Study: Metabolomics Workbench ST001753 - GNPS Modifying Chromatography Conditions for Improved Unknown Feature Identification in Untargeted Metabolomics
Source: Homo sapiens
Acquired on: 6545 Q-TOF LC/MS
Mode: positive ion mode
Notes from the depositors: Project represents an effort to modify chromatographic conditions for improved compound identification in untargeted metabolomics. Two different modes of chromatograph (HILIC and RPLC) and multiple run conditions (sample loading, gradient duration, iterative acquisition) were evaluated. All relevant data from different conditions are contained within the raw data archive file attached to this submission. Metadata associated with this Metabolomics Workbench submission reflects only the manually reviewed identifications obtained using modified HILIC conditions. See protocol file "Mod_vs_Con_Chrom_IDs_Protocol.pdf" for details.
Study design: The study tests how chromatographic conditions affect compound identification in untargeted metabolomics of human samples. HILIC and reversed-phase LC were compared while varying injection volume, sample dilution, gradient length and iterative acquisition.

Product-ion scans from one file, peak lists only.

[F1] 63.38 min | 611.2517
184.0706:8 274.0910:11 275.0750:8 285.1171:8 312.0335:10 393.1387:9 398.1466:7 401.2983:8 417.2415:17 455.2278:8 476.1732:7 506.1968:9 535.2213:11 552.2647:8 579.2219:100 580.2292:32 593.2476:12 611.2542:18

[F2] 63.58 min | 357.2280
55.0538:51 57.0710:63 85.0268:59 90.0897:70 109.1016:44 113.0982:68 122.1065:49 133.1000:51 135.1176:100 137.1335:40 139.0735:44 147.0461:44 149.1288:53 197.1299:52 221.1528:45 229.1547:53 229.1909:41 283.1978:68

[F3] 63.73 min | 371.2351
55.0174:38 58.9618:34 61.0401:27 105.0692:45 123.1193:30 129.0543:39 137.0565:39 157.0972:32 161.1311:29 189.1623:38 211.1317:27 228.9127:39 231.0933:50 267.1027:29 295.2201:28 339.2466:28 353.2480:51 371.2343:100

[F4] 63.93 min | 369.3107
71.0865:38 95.0859:52 105.0701:30 107.0852:24 109.1014:38 113.0951:19 119.0850:47 121.1011:22 123.1153:32 133.0989:31 135.1174:31 147.1152:31 185.1330:33 199.1456:20 215.1793:20 309.2575:19 351.3028:100 369.3144:71

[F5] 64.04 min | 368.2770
81.0702:65 83.0494:87 91.0537:58 93.0689:83 97.1000:80 109.1004:100 121.0641:88 125.0204:53 131.0824:73 139.0406:72 149.0943:94 164.0750:66 171.1153:62 177.0852:67 190.1670:57 197.0064:53 264.9888:59 350.2099:61

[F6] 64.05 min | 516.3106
57.0706:6 82.9465:7 86.0949:7 121.0997:7 141.0155:4 157.1242:4 184.0726:100 209.0210:6 220.0249:4 223.1568:4 249.0949:5 301.2132:6 309.2098:4 339.1606:5 375.2515:4 437.2949:4 470.3377:3 499.3401:5

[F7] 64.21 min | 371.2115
43.0550:81 109.0999:61 124.0514:61 128.1133:70 137.0940:100 149.1297:54 155.0820:56 165.0919:56 166.0597:75 203.1823:72 205.1555:60 214.9953:59 228.8934:59 249.0509:54 277.1811:55 335.2183:99 353.1691:57 353.2466:67

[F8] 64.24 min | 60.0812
43.0181:24 44.0217:3 44.0500:100 44.0794:2 45.0572:28

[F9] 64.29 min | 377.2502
55.0550:4 71.0485:3 76.0386:2 79.0523:2 81.0706:6 82.0656:3 91.0536:4 95.0845:2 98.9834:3 133.0977:2 135.1171:5 149.1291:3 192.1113:3 225.0398:3 245.1504:3 251.2315:3 262.2515:100 289.2451:5

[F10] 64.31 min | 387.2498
71.0878:13 83.0501:10 92.0249:7 98.9763:12 112.0580:7 121.0983:8 175.1447:12 243.0405:12 243.1344:8 245.1550:7 257.1493:12 277.2102:9 309.1649:12 327.2266:9 329.7610:7 351.2426:12 369.2316:14 387.2482:100

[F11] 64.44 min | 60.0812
43.0188:26 44.0499:100 44.3202:4 45.0572:12 60.0808:18

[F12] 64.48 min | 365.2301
81.0696:9 82.0647:5 85.0651:4 93.0692:13 95.0840:4 98.0589:4 125.0573:6 133.0630:4 149.1322:3 201.0320:4 230.8888:4 237.0552:4 250.2512:100 329.1164:5 329.2386:4 347.1296:26 348.2186:4 365.2257:13

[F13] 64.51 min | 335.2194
45.0336:18 55.0542:12 71.0852:10 85.0993:12 93.0706:14 95.0846:13 119.0482:11 123.0801:18 131.0862:11 147.0766:11 175.1027:10 192.0332:11 205.0656:9 207.0809:11 219.1405:12 255.1080:11 271.1059:11 335.2159:100

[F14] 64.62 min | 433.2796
81.0690:31 97.0619:25 121.1018:33 144.0119:30 155.1039:22 162.0204:91 166.1644:21 189.1639:34 190.1638:37 207.1729:68 208.1764:30 215.1440:21 223.0043:21 225.0880:21 237.2204:100 243.1642:21 312.2303:36 360.1389:24

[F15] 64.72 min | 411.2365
45.0342:22 100.1111:13 123.0400:15 125.0449:14 128.0611:18 147.0766:19 163.1161:13 207.1370:21 249.1658:16 258.1486:14 263.0504:19 279.0927:19 287.1863:19 297.2173:25 322.0919:15 357.2444:19 363.8347:16 411.2393:100

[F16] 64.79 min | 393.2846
55.0551:100 93.0704:62 99.0796:48 105.0691:54 109.1012:70 135.0790:64 141.9698:56 161.0968:78 189.0892:81 191.9872:98 193.1616:51 232.0126:66 290.2414:69 311.2344:73 335.3019:98 339.2683:69 357.2691:72 375.2649:69

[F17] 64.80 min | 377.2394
55.0175:50 57.0684:56 67.0535:100 79.0543:58 121.1019:51 132.0166:80 155.0639:56 173.0939:66 184.1415:50 200.1698:65 230.1652:45 259.8765:51 262.2521:95 283.2018:42 315.2682:40 331.0632:43 359.2593:74 375.1257:43

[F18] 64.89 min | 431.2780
75.0447:8 86.1020:7 90.9763:10 98.0690:8 109.0998:9 137.0942:13 139.0742:9 170.9921:8 177.0318:7 223.2018:7 253.1947:12 263.8232:9 269.1806:7 367.7946:11 395.2900:10 407.1589:8 413.3005:10 431.2736:100

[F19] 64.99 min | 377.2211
69.0703:14 83.0857:21 93.0703:22 95.0846:15 105.0703:14 107.0851:18 129.0167:18 133.1008:14 135.1159:20 141.0699:17 157.0993:15 161.1307:32 173.1345:22 175.1420:25 185.0803:14 238.0308:18 262.2542:20 377.2207:100

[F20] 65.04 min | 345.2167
41.0388:70 57.0700:65 67.0545:60 78.9849:94 83.0858:100 93.0676:96 131.0189:76 135.1164:68 139.0741:62 147.1145:100 163.1476:91 171.1140:76 173.0583:66 199.1427:79 229.1131:88 249.1476:55 267.0943:70 327.2247:69

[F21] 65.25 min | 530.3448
309.1809:13 355.1870:100 530.3441:17

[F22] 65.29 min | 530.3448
199.0171:2 309.1801:8 355.1861:100 530.3430:17

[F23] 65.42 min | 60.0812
42.0348:5 43.0191:15 44.0504:100 45.0577:51 60.0798:17

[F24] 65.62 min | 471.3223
79.0528:20 81.0688:20 85.0296:100 104.1089:18 124.1170:29 134.1020:29 183.0638:33 184.0759:17 187.1088:17 199.0190:23 225.0763:16 249.1445:15 290.2210:28 326.1162:21 345.1992:16 357.1429:16 409.2729:21 454.3430:15

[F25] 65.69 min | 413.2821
57.0693:58 74.0920:59 95.0844:45 109.1009:75 123.0441:43 137.0930:52 159.1130:87 176.0113:57 201.1505:53 211.1400:46 229.1917:77 262.1882:47 275.1053:71 348.2428:41 349.2725:100 367.2088:45 367.2897:42 395.2910:78

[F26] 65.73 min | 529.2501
86.0967:5 89.0577:6 104.1049:7 129.1000:6 141.0163:6 177.1281:10 242.1415:5 268.1223:6 352.1589:7 353.2604:17 353.2957:7 394.2154:100 395.2220:10 420.2003:19 443.1737:8 463.3002:6 511.1830:6 529.2540:12

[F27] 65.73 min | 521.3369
81.0679:7 96.9892:7 99.0802:9 100.0848:6 105.0710:24 129.0521:7 217.0292:8 255.1525:13 262.1886:7 265.1024:12 312.2472:7 345.2360:6 345.2697:13 346.2675:8 463.2126:6 503.3167:6 503.3340:7 521.3344:100

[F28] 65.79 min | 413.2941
81.0707:88 93.0662:55 97.0639:97 105.0696:96 109.0608:50 121.0985:74 175.1428:56 197.1338:69 250.2120:54 253.1926:62 269.2281:50 329.1094:50 331.2535:68 332.2406:59 358.2115:51 359.2730:54 367.3021:79 395.2922:100

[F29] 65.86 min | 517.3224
81.0707:7 88.1094:5 104.1055:6 125.0021:10 184.0726:14 185.0727:7 230.0936:5 259.0959:5 303.1531:45 305.2874:7 331.1825:6 440.1578:6 455.3555:12 471.2709:9 485.2993:4 485.3210:5 499.3012:17 517.3274:100

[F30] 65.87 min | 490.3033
86.0947:8 99.0439:15 104.1064:100 109.0641:10 123.0807:12 123.9969:8 146.9802:46 184.0721:68 285.2387:35 307.2228:13 340.2616:9 417.1002:9 427.3121:9 428.3188:29 431.2146:69 432.2231:33 454.3218:9 472.3112:39

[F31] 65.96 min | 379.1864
81.0334:44 155.0440:73 169.0270:41 180.0630:61 183.1166:56 191.1391:100 203.1079:43 203.1839:67 212.0452:91 227.1434:56 252.1763:53 253.1951:67 315.2283:51 317.1073:43 343.2637:65 347.2464:65 361.2306:42 379.1852:61

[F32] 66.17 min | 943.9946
115.0892:16 129.1010:31 217.0772:14 285.1150:61 387.1844:18 414.2649:27 594.2466:27 635.3764:44 765.3269:20 843.4819:19 894.1359:19 913.2372:36 930.2784:46 930.6887:25 931.1109:78 935.7977:72 941.5873:53 943.9888:100

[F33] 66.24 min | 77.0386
45.9796:17 46.9878:34 51.0236:100 51.0516:5

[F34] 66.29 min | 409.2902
44.0501:19 57.0696:31 97.0644:31 133.1016:34 162.1018:28 177.1639:26 230.1107:26 253.1572:21 259.1667:28 291.2364:22 315.2049:20 315.2251:20 349.1712:19 355.2615:30 365.2007:20 368.1789:23 391.2886:19 409.2858:100

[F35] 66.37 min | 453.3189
46.0665:61 69.0722:92 85.1005:91 99.0805:100 105.0698:84 137.0586:46 137.0932:56 149.1307:69 161.1288:73 211.1952:70 228.0402:53 233.0715:67 233.1819:72 255.1742:68 289.2084:59 305.2769:54 373.2670:85 421.0767:65

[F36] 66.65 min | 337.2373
43.0179:56 72.0882:84 81.0700:64 90.9759:78 95.0855:71 105.0705:55 121.1018:54 125.0208:83 127.1104:72 149.1295:71 163.1474:69 172.9881:74 203.1392:90 213.0095:75 227.0356:70 269.1487:100 301.2123:58 319.1874:58

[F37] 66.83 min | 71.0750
42.0351:9 44.9811:15 53.9384:4 55.9340:10 56.0502:100

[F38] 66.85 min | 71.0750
42.0343:24 43.0423:12 44.0499:20 56.0501:100

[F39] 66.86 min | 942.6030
70.0638:2 86.0958:5 104.1070:11 274.0846:2 431.2191:3 468.3028:6 469.3080:2 474.3143:2 490.2887:100 491.2933:12 492.2907:2 625.3193:2 835.7733:2 884.5077:2 942.5921:14

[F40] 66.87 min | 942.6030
86.0952:3 104.1074:15 136.0769:2 357.7153:2 390.0809:2 431.2095:3 468.3095:3 490.2896:100 491.2922:11 884.5288:3 942.5973:12

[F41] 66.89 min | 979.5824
104.1067:65 105.1098:6 468.3106:21 490.2887:61 491.2876:21 493.2919:9 512.2743:8 542.3015:6 615.3694:20 720.9354:9 741.4008:9 746.4252:6 939.4465:6 957.5736:18 958.5807:6 959.5661:14 960.6476:6 979.5800:100

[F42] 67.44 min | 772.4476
135.1135:13 141.0163:8 143.1387:13 147.1162:11 189.1603:9 192.1481:10 230.1669:15 248.1730:7 297.2548:15 367.3290:15 383.3305:7 385.3429:89 386.3513:8 461.1900:12 469.3045:12 561.3732:100 596.2570:8 772.4492:31

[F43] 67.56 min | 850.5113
97.0992:4 104.1060:5 146.9834:3 184.0715:2 185.1304:3 391.2070:2 457.2334:8 477.1681:9 516.3041:100 517.3052:11 522.2553:3 537.2438:2 537.7837:2 538.2104:3 538.2894:3 539.2291:2 646.6965:4 680.8859:2

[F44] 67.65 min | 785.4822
321.2573:3 335.2175:31 336.2218:5 339.2650:12 357.2772:100 358.2777:7 375.2884:10 473.2452:5 767.5775:4

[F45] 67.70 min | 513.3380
86.0973:5 104.1062:25 105.1087:2 121.0515:11 184.0723:100 185.0751:26 258.1086:2 337.2689:4 394.2164:10 420.1952:2 455.2163:18 495.3265:6 513.3356:27

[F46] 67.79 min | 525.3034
85.0652:3 104.1069:4 105.1078:4 123.1190:2 132.1015:9 133.1024:3 185.0794:3 339.1167:3 349.2696:100 350.2726:14 357.2698:2 421.9875:2 423.2628:3 434.2038:3 452.2135:3 475.1713:3 507.3033:3 525.3049:25

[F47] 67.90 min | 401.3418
60.0813:3 85.0286:20 86.0315:4 95.0827:2 120.9660:100 264.2670:22 286.2451:3 304.2596:80 367.1982:5 384.2243:3 401.3436:16

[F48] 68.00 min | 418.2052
79.0545:5 107.0859:4 118.9196:8 135.9470:7 136.9311:57 161.1313:9 167.1391:6 174.0961:7 176.1469:5 186.1373:6 264.2620:4 280.2369:4 292.0070:5 359.2953:8 382.1808:5 400.1914:100 401.1837:14 401.2159:6

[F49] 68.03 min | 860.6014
95.0847:3 247.2391:9 264.2657:51 265.2672:3 296.1988:4 320.3245:7 362.2430:9 380.2563:100 380.9748:5 382.2572:4 463.3071:6 464.3123:11 481.3056:3 482.3184:3 500.7014:4 829.7941:6 842.7218:5 849.7218:6

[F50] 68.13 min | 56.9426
41.0277:36 42.0350:13 54.9375:8 56.9424:100

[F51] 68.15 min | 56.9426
41.0258:66 41.0378:49 56.9424:100

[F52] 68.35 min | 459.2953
85.0982:6 87.0621:6 95.0873:6 111.0409:10 121.0490:11 136.9271:7 137.0958:8 165.0898:11 171.0017:8 184.0699:6 238.1854:8 259.0541:18 287.1911:7 290.1864:8 313.1389:5 313.2152:7 331.1772:5 371.1811:100

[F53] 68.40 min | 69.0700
41.0385:100

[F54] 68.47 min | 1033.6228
104.1077:40 254.1416:5 481.2424:9 516.3001:14 518.2944:7 534.3123:6 540.3038:54 543.3250:7 564.3032:100 565.3112:39 887.5063:5 923.4716:5 974.2364:9 986.2713:5 1004.1259:10 1011.0352:9 1024.4771:7 1033.6177:91

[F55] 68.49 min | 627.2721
104.1064:100 251.9509:6 253.0647:6 268.9811:6 295.0219:12 306.0844:9 307.9697:7 312.0222:7 357.7111:8 400.2432:8 415.0967:6 452.3253:5 462.9442:6 486.1345:7 497.2902:6 581.2754:45 595.2235:6 627.2731:33

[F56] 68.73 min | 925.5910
72.0801:3 93.0681:4 104.1074:14 105.1095:4 221.1180:4 445.2232:3 457.2307:8 460.0940:3 494.3195:8 516.3038:100 517.3085:64 518.3101:13 519.3480:3 775.9710:3 776.4477:6 777.4272:6 835.5229:2

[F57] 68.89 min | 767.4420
58.0645:3 104.1070:94 184.0738:32 202.1244:3 280.0213:2 308.1260:3 389.2634:2 476.3101:4 494.3225:100 495.3223:11 513.7901:4 516.3132:2 521.2803:4 548.2305:3 651.3390:19 652.3381:5 671.2155:3 709.0248:3

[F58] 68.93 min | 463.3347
43.0549:50 86.0984:37 100.1112:34 132.0866:24 149.1291:25 184.0723:54 191.1702:24 228.9970:34 280.9863:34 285.1666:26 329.2427:26 361.0298:27 387.6576:32 417.3281:25 427.3094:29 437.1811:29 445.3333:47 463.3337:100

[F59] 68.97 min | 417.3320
74.0988:55 79.0536:47 90.9767:46 95.0840:61 109.1004:77 125.0953:42 133.1035:45 135.1158:74 147.1159:48 159.1166:100 160.1183:55 173.1302:54 175.1456:63 235.1589:55 257.1859:46 279.2072:53 297.2148:44 381.3140:61

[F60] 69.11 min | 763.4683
86.0957:4 104.1070:48 105.1096:3 457.2306:19 458.2345:4 516.3043:100 517.3078:26 518.3106:3
